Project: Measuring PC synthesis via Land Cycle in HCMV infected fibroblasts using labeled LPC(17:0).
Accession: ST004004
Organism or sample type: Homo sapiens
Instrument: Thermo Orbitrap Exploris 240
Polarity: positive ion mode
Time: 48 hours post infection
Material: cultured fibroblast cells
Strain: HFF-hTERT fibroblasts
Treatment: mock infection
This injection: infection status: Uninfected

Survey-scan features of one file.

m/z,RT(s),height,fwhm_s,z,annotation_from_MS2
792.5758,390,7.7e5,6,1,C42H83NO10P+
680.5134,390,7.5e5,8,-,
701.5594,390,3.5e6,8,1,SM 34:2;O2; C39H77N2O6P [M+H]+
866.5753,391,8.4e5,9,1,
1026.6933,392,8.2e5,4,1,
677.5593,392,5.4e6,7,1,
862.6251,393,1.1e6,4,1,Hex2Cer 34:1;O2; C46H87NO13 [M+H]+
884.6072,393,7.7e5,5,1,
716.5225,394,3.8e6,14,1,
890.5753,394,1.9e6,6,1,
728.5228,394,1.9e6,11,1,C40H75NO8P+
895.5306,394,1.2e6,5,1,C46H81O13P [M+Na]+
689.5593,395,3.5e6,7,-,
719.5696,395,1.4e6,6,-,C39H79N2O7P [M+H]+
1038.6934,395,1.1e6,4,1,
726.5046,395,1.1e6,10,1,C38H74NNaO8P+
1060.6751,395,7.7e5,4,1,
704.5225,397,2.4e7,9,1,
709.5538,397,2.7e6,10,1,
878.5754,397,2.6e6,4,1,
883.5308,397,1.8e6,4,1,C45H81O13P [M+Na]+
690.5626,397,1.5e6,7,-,
601.5191,397,1.3e6,4,1,
577.5189,397,1.3e6,6,1,C37H69O4+
859.5307,397,1.3e6,5,1,C43H81O13P [M+Na]+
861.5487,397,1.1e6,4,1,
837.5486,397,8.2e5,6,1,
854.5753,397,1.6e6,5,1,
429.3728,397,1.3e6,4,1,C29H49O2+
692.5226,401,6.7e6,9,1,C37H74NO8P [M+H]+
462.1465,403,1.8e7,4,1,
429.0887,403,1.5e7,4,1,
445.1200,403,7.8e6,4,1,
359.0285,403,5.3e6,4,1,
880.5908,403,2.4e6,8,1,
715.5748,403,2.2e6,9,1,SM 35:2;O2; C40H79N2O6P [M+H]+
341.0177,403,1.7e6,4,1,
885.5462,403,1.5e6,8,1,
697.5539,403,1.4e6,9,-,
537.5352,403,1.3e6,6,1,
